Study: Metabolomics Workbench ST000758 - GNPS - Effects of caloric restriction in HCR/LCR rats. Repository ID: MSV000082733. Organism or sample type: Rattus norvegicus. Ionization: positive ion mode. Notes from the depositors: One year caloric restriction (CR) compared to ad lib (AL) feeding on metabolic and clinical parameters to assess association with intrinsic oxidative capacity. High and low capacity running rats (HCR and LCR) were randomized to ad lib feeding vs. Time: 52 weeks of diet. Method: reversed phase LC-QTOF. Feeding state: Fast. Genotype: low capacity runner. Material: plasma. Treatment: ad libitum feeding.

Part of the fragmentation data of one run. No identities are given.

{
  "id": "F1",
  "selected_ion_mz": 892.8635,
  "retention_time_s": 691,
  "mass_to_charge": [323.1003, 565.5539, 577.5146, 591.5661, 593.5822, 605.5486, 619.5966, 621.6110, 827.6491, 845.6479, 857.6946, 875.8137, 875.8400, 892.8582],
  "rel_int": [23, 21, 151, 162, 909, 58, 1000, 72, 55, 51, 63, 68, 123, 915]
}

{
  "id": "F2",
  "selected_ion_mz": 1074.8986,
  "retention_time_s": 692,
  "mass_to_charge": [161.0956, 203.1074, 369.3495, 391.2862, 473.3958, 501.4663, 517.4649, 521.2477, 529.4594, 545.4543, 689.5179, 703.6465, 757.5654, 775.5503, 775.5811, 997.7604, 997.7905, 1027.8121, 1027.8525, 1039.8997, 1057.8503, 1057.8898, 1071.4624, 1074.8977],
  "rel_int": [40, 98, 56, 12, 158, 19, 9, 9, 435, 150, 30, 16, 21, 9, 15, 54, 127, 50, 117, 10, 18, 45, 15, 1000]
}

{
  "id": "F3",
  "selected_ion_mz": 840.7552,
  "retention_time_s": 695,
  "mass_to_charge": [147.1150, 257.2245, 369.3491, 455.3843, 763.5002, 775.5302, 782.5607, 793.5341, 823.7271, 840.7516],
  "rel_int": [26, 26, 1000, 52, 28, 24, 40, 29, 165, 911]
}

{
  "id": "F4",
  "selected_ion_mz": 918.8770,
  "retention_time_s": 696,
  "mass_to_charge": [575.4935, 575.5146, 603.5312, 605.5502, 613.8914, 617.5844, 619.6057, 621.6166, 645.6057, 645.6246, 901.6828, 901.8378, 918.8746],
  "rel_int": [83, 32, 178, 33, 20, 338, 185, 1000, 252, 94, 32, 131, 762]
}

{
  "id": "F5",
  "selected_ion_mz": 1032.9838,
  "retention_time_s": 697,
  "mass_to_charge": [88.1125, 369.3408, 369.3619, 370.3477, 383.3723, 602.5065, 603.5416, 645.4454, 687.6122, 689.6094, 689.6404, 715.6450, 717.6795, 745.5128, 747.4794, 937.5570, 955.5904, 971.8758, 972.7009, 980.0148, 983.7009, 983.7668, 983.7869, 999.7677, 999.8068, 1014.7944, 1016.0414, 1032.9795],
  "rel_int": [145, 41, 15, 40, 25, 19, 36, 26, 34, 27, 94, 35, 21, 50, 94, 45, 24, 24, 16, 24, 16, 153, 22, 27, 238, 33, 17, 1000]
}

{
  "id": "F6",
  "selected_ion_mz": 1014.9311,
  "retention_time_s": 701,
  "mass_to_charge": [575.4983, 601.5134, 603.5281, 629.5455, 687.6219, 713.6400, 715.6537, 717.6697, 741.6707, 979.8900, 997.9066, 1014.9336],
  "rel_int": [17, 99, 44, 25, 24, 35, 123, 162, 22, 5, 34, 1000]
}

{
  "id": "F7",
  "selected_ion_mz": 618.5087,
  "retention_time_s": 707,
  "mass_to_charge": [88.1129, 102.1293, 228.2686, 369.3355, 369.3633, 413.2628, 455.3345, 531.4031, 558.2427, 567.4640, 577.3151, 582.2307, 583.4709, 600.5943, 601.3140, 601.3762, 601.4108, 618.5076],
  "rel_int": [312, 52, 126, 33, 39, 104, 15, 63, 24, 24, 16, 25, 8, 17, 33, 17, 17, 1000]
}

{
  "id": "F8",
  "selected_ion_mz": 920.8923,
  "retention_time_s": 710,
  "mass_to_charge": [369.3502, 563.5436, 575.5033, 577.5156, 593.5839, 605.5464, 619.6007, 621.6151, 647.6295, 649.6411, 860.5757, 903.8680, 920.8917],
  "rel_int": [37, 26, 23, 82, 73, 154, 367, 1000, 722, 40, 20, 189, 952]
}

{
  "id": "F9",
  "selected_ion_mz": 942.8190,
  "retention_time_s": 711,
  "mass_to_charge": [369.3495, 430.3773, 431.3857, 495.4161, 557.4493, 925.7935, 942.8239],
  "rel_int": [1000, 30, 106, 106, 38, 192, 682]
}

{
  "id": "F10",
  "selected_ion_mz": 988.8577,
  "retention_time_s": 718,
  "mass_to_charge": [161.1323, 203.1795, 301.2127, 319.2292, 369.3502, 524.4438, 564.4725, 571.5217, 669.5604, 687.5683, 704.5906, 988.8622],
  "rel_int": [17, 17, 16, 24, 789, 38, 78, 31, 16, 382, 35, 1000]
}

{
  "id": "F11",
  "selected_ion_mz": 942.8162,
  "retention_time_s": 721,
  "mass_to_charge": [243.2096, 369.3487, 430.3788, 431.3864, 495.4166, 799.7293, 925.7904, 942.8174],
  "rel_int": [20, 991, 29, 60, 103, 35, 70, 1000]
}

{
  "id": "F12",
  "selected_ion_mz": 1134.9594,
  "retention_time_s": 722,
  "mass_to_charge": [369.3493, 429.3695, 430.3751, 553.4935, 749.5963, 1099.9249, 1117.9344, 1134.9583],
  "rel_int": [148, 400, 47, 25, 224, 30, 1000, 444]
}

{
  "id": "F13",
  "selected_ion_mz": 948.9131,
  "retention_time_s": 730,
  "mass_to_charge": [369.3500, 537.5216, 563.5403, 565.5510, 577.5185, 577.5317, 579.5322, 593.5709, 593.5917, 605.5437, 619.5836, 619.6051, 621.6124, 647.6304, 649.6418, 661.6003, 675.6601, 689.6343, 913.9243, 931.8472, 931.8936, 931.9339, 948.9250],
  "rel_int": [94, 21, 34, 51, 32, 35, 32, 31, 24, 110, 19, 22, 71, 331, 633, 17, 632, 14, 20, 16, 109, 50, 1000]
}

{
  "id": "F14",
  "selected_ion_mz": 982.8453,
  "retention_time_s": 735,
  "mass_to_charge": [165.0903, 369.3492, 429.3706, 430.3799, 431.3861, 535.4473, 597.4865, 799.7289, 965.7363, 965.8250, 982.8519],
  "rel_int": [34, 710, 18, 33, 388, 97, 38, 20, 55, 382, 1000]
}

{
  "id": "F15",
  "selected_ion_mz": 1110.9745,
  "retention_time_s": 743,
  "mass_to_charge": [369.3503, 429.3700, 663.5663, 1075.9332, 1093.9429, 1110.9717],
  "rel_int": [213, 280, 62, 339, 1000, 948]
}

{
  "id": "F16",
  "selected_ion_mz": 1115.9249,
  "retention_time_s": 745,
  "mass_to_charge": [369.3477, 452.3612, 615.4713, 685.5474, 686.5554, 687.5615, 963.8062, 1044.8409, 1115.9244],
  "rel_int": [7, 21, 176, 70, 24, 17, 116, 48, 1000]
}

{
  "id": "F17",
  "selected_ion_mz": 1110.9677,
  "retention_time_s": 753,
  "mass_to_charge": [295.2253, 369.3503, 429.3709, 663.5670, 1075.9327, 1093.9432, 1110.9698],
  "rel_int": [21, 365, 148, 61, 49, 896, 1000]
}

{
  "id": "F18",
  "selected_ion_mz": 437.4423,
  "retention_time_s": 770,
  "mass_to_charge": [59.0630, 88.1136, 89.1161, 102.1292, 149.0237, 150.0276, 175.1166, 256.9633, 274.9735, 316.9905, 317.0207, 335.0034, 350.3439, 377.1167, 377.1336, 377.1926, 377.2341, 377.2453, 384.3322, 402.3373, 420.3199, 437.4461],
  "rel_int": [67, 1000, 30, 44, 54, 23, 25, 754, 244, 45, 22, 34, 176, 73, 61, 37, 61, 91, 25, 50, 328, 629]
}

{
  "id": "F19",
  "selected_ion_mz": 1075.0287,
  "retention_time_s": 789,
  "mass_to_charge": [369.3492, 551.4998, 577.5225, 579.5321, 605.5473, 607.5614, 661.6104, 663.6261, 689.6388, 691.6549, 717.6705, 773.7332, 775.7442, 801.7647, 997.7761, 1027.8335, 1039.8668, 1057.8835, 1075.0287],
  "rel_int": [11, 51, 8, 54, 16, 9, 22, 19, 60, 17, 7, 105, 34, 220, 43, 36, 8, 14, 1000]
}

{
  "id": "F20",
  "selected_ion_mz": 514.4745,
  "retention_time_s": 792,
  "mass_to_charge": [88.1132, 100.1146, 119.0850, 369.3507, 514.4805],
  "rel_int": [1000, 37, 40, 33, 925]
}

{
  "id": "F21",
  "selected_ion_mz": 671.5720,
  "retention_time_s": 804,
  "mass_to_charge": [147.1169, 161.1343, 175.1466, 189.1622, 243.2088, 303.2301, 367.3321, 369.3494, 671.5690],
  "rel_int": [24, 28, 20, 16, 19, 55, 36, 793, 1000]
}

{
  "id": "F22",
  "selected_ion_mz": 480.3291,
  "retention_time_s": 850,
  "mass_to_charge": [88.1132, 89.1170, 90.1200, 102.1286, 223.0648, 281.0495, 372.9686, 445.3657, 463.1303, 463.3775, 480.3303],
  "rel_int": [1000, 374, 35, 39, 22, 21, 31, 50, 21, 94, 115]
}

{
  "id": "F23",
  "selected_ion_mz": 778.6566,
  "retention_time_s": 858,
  "mass_to_charge": [209.0107, 221.0457, 237.0428, 239.0593, 253.0338, 473.3275, 479.3051, 489.3255, 491.3379, 725.6104, 731.5781, 743.6175, 760.6395, 761.6256, 778.6546],
  "rel_int": [34, 112, 90, 21, 22, 127, 24, 38, 203, 54, 52, 1000, 41, 274, 899]
}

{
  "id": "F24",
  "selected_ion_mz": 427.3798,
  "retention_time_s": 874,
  "mass_to_charge": [88.1142, 102.1280, 121.1007, 139.1105, 149.0226, 185.1173, 203.1277, 262.9801, 280.9746, 297.2383, 315.2506, 323.0140, 323.0444, 324.3198, 341.0357, 344.9817, 355.8715, 357.0612, 366.9550, 367.0604, 367.1680, 410.4026, 410.4426, 427.3769],
  "rel_int": [145, 196, 21, 46, 32, 825, 165, 398, 43, 89, 137, 46, 209, 186, 95, 635, 49, 73, 49, 99, 198, 261, 131, 1000]
}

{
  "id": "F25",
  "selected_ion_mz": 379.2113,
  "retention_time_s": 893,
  "mass_to_charge": [88.1136, 101.0623, 102.1289, 149.0219, 154.9312, 172.9461, 214.9281, 214.9525, 232.9631, 232.9840, 256.9654, 256.9976, 257.9651, 258.9433, 258.9632, 274.9676, 275.0059, 275.0207, 276.9659, 300.8789, 304.8972, 318.9887, 319.0013, 319.1476, 319.1883, 344.1252, 362.3167, 379.2142],
  "rel_int": [83, 33, 89, 551, 82, 29, 65, 1000, 118, 34, 326, 115, 35, 97, 469, 91, 119, 36, 27, 153, 58, 39, 39, 39, 147, 82, 126, 129]
}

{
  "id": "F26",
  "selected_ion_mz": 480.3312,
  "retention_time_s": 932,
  "mass_to_charge": [88.1130, 89.1162, 90.1200, 102.1283, 223.0632, 281.0509, 445.3617, 463.3733, 480.3304],
  "rel_int": [1000, 368, 38, 40, 27, 36, 26, 99, 86]
}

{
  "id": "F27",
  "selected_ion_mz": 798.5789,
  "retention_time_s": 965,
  "mass_to_charge": [149.0229, 167.0336, 261.1496, 279.1571, 391.2823, 408.3091, 798.5805],
  "rel_int": [184, 65, 31, 85, 1000, 34, 165]
}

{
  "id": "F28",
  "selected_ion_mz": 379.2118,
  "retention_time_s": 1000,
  "mass_to_charge": [71.0865, 88.1134, 102.1279, 149.0236, 172.9428, 196.9389, 214.9550, 232.0720, 232.9630, 249.0761, 256.9669, 256.9960, 257.9679, 258.9152, 258.9638, 274.9724, 274.9946, 275.0125, 276.9558, 300.8782, 318.9398, 318.9693, 318.9951, 319.0550, 319.1155, 319.1984, 336.9917, 379.2119],
  "rel_int": [45, 59, 158, 555, 135, 25, 1000, 54, 102, 56, 200, 86, 57, 43, 509, 103, 30, 200, 223, 77, 64, 32, 127, 143, 111, 175, 49, 321]
}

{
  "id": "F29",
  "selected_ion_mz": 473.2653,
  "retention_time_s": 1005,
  "mass_to_charge": [59.0632, 88.1150, 413.2637, 473.2588],
  "rel_int": [62, 24, 1000, 382]
}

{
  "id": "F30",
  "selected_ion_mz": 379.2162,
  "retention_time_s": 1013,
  "mass_to_charge": [101.0602, 102.1273, 149.0235, 154.9298, 172.9447, 196.9466, 214.9530, 232.9475, 232.9645, 256.9630, 256.9984, 258.9435, 258.9694, 261.1485, 274.9803, 275.0123, 276.9720, 296.9467, 300.8846, 318.9989, 319.0178, 319.0325, 319.1300, 319.1927, 321.1527, 337.0020, 362.3119],
  "rel_int": [34, 43, 442, 73, 116, 24, 1000, 128, 109, 175, 135, 156, 359, 27, 70, 133, 252, 73, 146, 60, 90, 75, 60, 135, 30, 62, 80]
}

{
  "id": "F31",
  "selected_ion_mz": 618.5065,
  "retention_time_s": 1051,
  "mass_to_charge": [88.1129, 102.1293, 228.2700, 413.2636, 618.5115],
  "rel_int": [219, 32, 120, 81, 1000]
}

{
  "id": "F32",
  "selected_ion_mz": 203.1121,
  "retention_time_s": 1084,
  "mass_to_charge": [82.9991, 101.0097, 102.0087, 111.0085, 115.0412, 119.0170, 119.0299, 123.0779, 123.0850, 142.9432, 143.0172, 143.0269, 143.0554, 157.1251, 160.0515, 161.0274, 161.0368, 161.0643, 161.0997, 173.1021, 203.1132],
  "rel_int": [531, 1000, 23, 71, 24, 176, 37, 37, 25, 40, 208, 94, 473, 42, 57, 45, 29, 418, 114, 30, 235]
}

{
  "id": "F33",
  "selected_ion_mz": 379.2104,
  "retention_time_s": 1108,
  "mass_to_charge": [101.0621, 149.0238, 154.9323, 172.9439, 196.9431, 198.9613, 214.9527, 214.9876, 216.9490, 232.9624, 256.9614, 256.9930, 258.9578, 274.9765, 275.0056, 276.9600, 276.9726, 293.0212, 318.9641, 318.9910, 319.0275, 337.0066, 361.2478],
  "rel_int": [23, 277, 53, 172, 61, 34, 1000, 30, 25, 252, 208, 135, 237, 101, 140, 25, 62, 26, 47, 91, 62, 21, 21]
}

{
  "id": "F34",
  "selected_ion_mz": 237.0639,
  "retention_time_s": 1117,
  "mass_to_charge": [54.9880, 56.9676, 88.1142, 98.9760, 116.9689, 116.9860, 117.0218, 158.9958, 159.0321, 177.0069, 177.0421, 177.0799, 195.0338, 219.0172, 219.0552, 219.0891],
  "rel_int": [20, 29, 23, 1000, 68, 77, 24, 541, 269, 142, 86, 25, 87, 63, 111, 29]
}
